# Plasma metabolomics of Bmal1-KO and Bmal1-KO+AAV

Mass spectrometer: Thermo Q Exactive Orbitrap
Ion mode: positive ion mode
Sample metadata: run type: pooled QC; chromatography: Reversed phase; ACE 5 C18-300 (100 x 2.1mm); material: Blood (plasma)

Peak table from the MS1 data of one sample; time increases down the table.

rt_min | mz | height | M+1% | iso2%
9.57 | 199.096 | 4.7e4 | - | -
9.59 | 105.070 | 3.5e4 | - | -
9.59 | 251.161 | 1.6e5 | 12 | -
9.59 | 211.169 | 1.1e5 | 15 | -
9.59 | 251.125 | 4.1e4 | - | -
9.64 | 198.148 | 7.3e4 | - | -
9.64 | 216.159 | 6.5e4 | - | -
9.64 | 219.195 | 4.0e4 | - | -
9.64 | 474.175 | 8.6e4 | 31 | -
9.64 | 267.120 | 3.3e4 | - | -
9.65 | 496.157 | 3.6e4 | - | -
9.70 | 239.125 | 1.2e5 | - | -
9.70 | 90.507 | 5.5e4 | - | -
9.70 | 240.192 | 3.8e4 | - | -
9.70 | 174.185 | 3.8e4 | - | -
9.73 | 207.124 | 3.6e4 | - | -
9.75 | 90.507 | 5.7e4 | - | -
9.76 | 227.127 | 5.2e4 | - | -
9.79 | 134.045 | 5.3e4 | - | -
9.80 | 247.226 | 4.2e4 | - | -
9.80 | 246.169 | 3.6e4 | - | -
9.83 | 219.195 | 4.6e4 | - | -
9.83 | 82.023 | 4.1e4 | - | -
9.83 | 201.184 | 3.5e4 | - | -
9.85 | 147.061 | 4.7e4 | - | -
9.86 | 161.096 | 1.2e5 | 14 | -
9.88 | 90.507 | 5.7e4 | - | -
9.89 | 178.035 | 1.4e5 | - | -
9.89 | 274.164 | 3.7e4 | - | -
9.89 | 229.106 | 4.6e4 | - | -
9.90 | 246.133 | 4.7e4 | - | -
9.90 | 147.066 | 6.8e4 | - | -
9.90 | 295.151 | 4.9e4 | - | -
9.92 | 202.143 | 1.4e5 | 10 | -
9.92 | 146.060 | 5.9e4 | - | -
9.92 | 186.120 | 3.7e4 | - | -
9.92 | 245.210 | 3.6e4 | - | -
9.94 | 185.117 | 3.7e5 | - | -
9.94 | 167.106 | 2.7e5 | 12 | -
9.94 | 207.099 | 1.3e5 | - | -
9.94 | 230.174 | 1.3e5 | 13 | -
9.94 | 216.159 | 5.1e4 | - | -
9.95 | 247.226 | 5.3e4 | - | -
9.95 | 244.190 | 3.6e4 | - | -
9.96 | 211.096 | 1.0e5 | 14 | -
9.96 | 233.078 | 3.4e5 | 12 | -
9.96 | 149.059 | 1.9e5 | 11 | -
9.97 | 173.153 | 5.2e4 | - | -
9.97 | 135.080 | 2.0e5 | 12 | -
9.98 | 90.507 | 5.9e4 | - | -
10.00 | 201.148 | 3.6e4 | - | -
10.00 | 108.023 | 3.3e4 | - | -
10.01 | 215.127 | 2.1e5 | 10 | -
10.01 | 237.109 | 6.0e4 | - | -
10.01 | 295.151 | 3.7e4 | - | -
10.01 | 293.135 | 3.6e4 | - | -
10.02 | 253.142 | 7.2e4 | - | -
10.03 | 162.067 | 3.4e4 | - | -
10.04 | 203.127 | 2.3e5 | 6 | -
10.04 | 101.096 | 5.0e4 | - | -
10.06 | 154.130 | 5.1e4 | - | -
10.06 | 172.141 | 4.3e4 | - | -
10.08 | 175.169 | 1.9e5 | 12 | -
10.09 | 157.158 | 1.4e5 | - | -
10.12 | 144.138 | 3.5e4 | - | -
10.12 | 200.200 | 1.4e5 | 13 | -
10.12 | 209.201 | 3.3e4 | - | -
10.14 | 141.127 | 2.8e5 | 10 | -
10.14 | 191.104 | 7.4e4 | - | -
10.15 | 183.101 | 3.2e5 | 12 | -
10.15 | 377.185 | 3.9e4 | - | -
10.16 | 218.138 | 4.6e4 | - | -
10.16 | 201.112 | 1.1e5 | - | -
10.16 | 125.053 | 6.7e4 | - | -
10.16 | 222.037 | 3.5e4 | - | -
10.17 | 263.063 | 7.1e4 | - | -
10.17 | 142.056 | 5.6e4 | - | -
10.17 | 245.210 | 5.2e4 | - | -
10.17 | 152.016 | 1.0e5 | - | -
10.18 | 221.114 | 9.8e4 | - | -
10.18 | 124.046 | 3.6e4 | - | -
10.18 | 244.190 | 6.2e4 | - | -
10.18 | 200.164 | 3.4e4 | - | -
10.19 | 230.174 | 1.0e5 | - | -
10.19 | 212.164 | 7.7e4 | - | -
10.21 | 97.992 | 5.6e4 | - | -
10.21 | 255.122 | 7.1e4 | - | -
10.21 | 238.177 | 4.5e4 | - | -
10.21 | 147.062 | 3.5e4 | - | -
10.22 | 216.195 | 6.1e4 | - | -
10.22 | 123.117 | 2.0e5 | 12 | -
10.22 | 209.114 | 1.4e5 | - | -
10.23 | 133.101 | 8.4e4 | - | -
10.24 | 199.132 | 1.8e5 | - | -
10.24 | 216.159 | 7.8e4 | - | -
10.24 | 201.094 | 4.9e4 | - | -
10.24 | 361.190 | 4.2e4 | - | -
10.24 | 219.096 | 3.5e4 | - | -
10.25 | 162.076 | 8.0e4 | - | -
10.27 | 352.192 | 6.9e4 | 34 | -
10.28 | 237.109 | 6.7e4 | - | -
10.28 | 260.185 | 4.7e4 | - | -
10.29 | 269.208 | 5.4e4 | - | -
10.30 | 229.215 | 9.0e4 | - | -
10.31 | 225.111 | 5.7e4 | - | -
10.31 | 223.131 | 6.4e4 | - | -
10.31 | 241.142 | 6.2e4 | - | -
10.32 | 90.507 | 6.9e4 | - | -
10.33 | 82.023 | 4.3e4 | - | -
10.33 | 197.117 | 1.2e5 | - | -
10.33 | 241.177 | 8.2e4 | - | -
10.33 | 162.076 | 7.9e4 | - | -
10.33 | 232.154 | 6.0e4 | - | -
10.34 | 219.195 | 8.4e4 | - | -
10.35 | 251.091 | 4.3e4 | - | -
10.36 | 151.035 | 3.0e5 | - | -
10.36 | 102.532 | 7.4e4 | - | -
10.36 | 208.039 | 6.9e4 | - | -
10.36 | 311.145 | 3.9e4 | - | -
10.38 | 191.164 | 3.5e5 | 10 | -
10.39 | 213.146 | 2.9e5 | 10 | -
10.39 | 236.221 | 4.0e4 | - | -
10.40 | 144.109 | 3.4e4 | - | -
10.41 | 193.119 | 2.2e5 | 7 | -
10.41 | 188.164 | 6.8e4 | - | -
10.41 | 216.195 | 5.2e4 | - | -
10.43 | 245.210 | 3.7e4 | - | -
10.46 | 152.035 | 4.0e4 | - | -
10.46 | 90.507 | 5.1e4 | - | -
10.49 | 82.022 | 4.3e4 | - | -
10.52 | 90.507 | 5.4e4 | - | -
10.55 | 193.120 | 1.4e5 | - | -
10.55 | 188.164 | 4.0e4 | - | -
10.55 | 216.195 | 3.5e4 | - | -
10.55 | 237.147 | 1.1e5 | 18 | -
10.56 | 251.161 | 8.6e4 | - | -
10.56 | 255.158 | 5.6e4 | - | -
10.56 | 152.947 | 3.6e4 | - | -
10.58 | 173.153 | 6.3e4 | - | -
10.60 | 199.132 | 2.1e5 | 11 | -
10.61 | 217.143 | 3.4e5 | 12 | -
10.62 | 144.138 | 5.8e4 | - | -
10.65 | 229.143 | 2.1e5 | 8 | -
10.65 | 251.125 | 5.9e4 | - | -
10.66 | 90.507 | 5.7e4 | - | -
10.66 | 203.091 | 2.0e5 | 12 | -
10.66 | 123.080 | 3.0e5 | - | -
10.66 | 181.122 | 1.6e5 | 13 | -
10.66 | 322.185 | 1.5e5 | 18 | -
10.66 | 157.050 | 1.2e5 | - | -
10.66 | 315.083 | 1.0e5 | 13 | -
10.66 | 294.154 | 8.8e4 | - | -
10.66 | 237.109 | 8.0e4 | - | -
10.67 | 185.153 | 1.9e5 | 12 | -
10.67 | 167.143 | 1.4e5 | 15 | -
10.67 | 260.185 | 3.3e4 | - | -
10.67 | 227.200 | 1.6e5 | 15 | -
10.67 | 149.132 | 6.6e4 | - | -
10.68 | 267.192 | 1.2e5 | 15 | -
10.69 | 237.146 | 9.7e4 | - | -
10.69 | 173.117 | 8.9e4 | - | -
10.71 | 187.132 | 9.9e4 | - | -
10.71 | 170.125 | 4.0e4 | - | -
10.71 | 266.172 | 2.1e5 | 15 | -
10.71 | 289.248 | 4.1e4 | - | -
10.72 | 311.145 | 6.0e4 | - | -
10.73 | 246.169 | 5.6e4 | - | -
10.73 | 193.120 | 1.2e5 | - | -
10.73 | 211.132 | 9.9e4 | 14 | -
10.74 | 90.507 | 5.7e4 | - | -
10.76 | 427.265 | 5.2e4 | - | -
10.79 | 90.507 | 5.6e4 | - | -
10.80 | 230.174 | 9.6e4 | 16 | -
10.80 | 247.226 | 4.3e4 | - | -
10.80 | 258.205 | 3.9e4 | - | -
10.80 | 227.163 | 2.6e5 | 14 | -
10.84 | 255.158 | 6.5e4 | - | -
10.85 | 214.179 | 5.0e4 | - | -
10.85 | 236.161 | 3.9e4 | - | -
10.86 | 191.164 | 6.6e4 | - | -
10.87 | 167.070 | 1.0e5 | - | -
10.87 | 139.018 | 6.6e4 | - | -
10.87 | 168.016 | 3.8e4 | - | -
10.88 | 215.127 | 1.0e5 | - | -
10.89 | 90.507 | 6.7e4 | - | -
10.89 | 205.142 | 5.3e4 | - | -
10.91 | 205.194 | 4.2e4 | - | -
10.92 | 223.130 | 1.1e5 | - | -
10.92 | 130.521 | 5.8e4 | - | -
10.92 | 166.112 | 3.8e4 | 33 | -
10.93 | 159.138 | 3.6e4 | - | -
10.95 | 235.130 | 9.4e4 | - | -
10.95 | 258.205 | 4.6e4 | - | -
10.95 | 111.522 | 4.1e4 | - | -
10.96 | 268.224 | 1.5e5 | 18 | -
10.97 | 109.065 | 1.5e5 | - | -
10.97 | 197.117 | 1.0e5 | 15 | -
10.97 | 90.507 | 5.5e4 | - | -
10.98 | 219.137 | 3.7e4 | - | -
10.98 | 327.140 | 1.1e5 | 18 | -
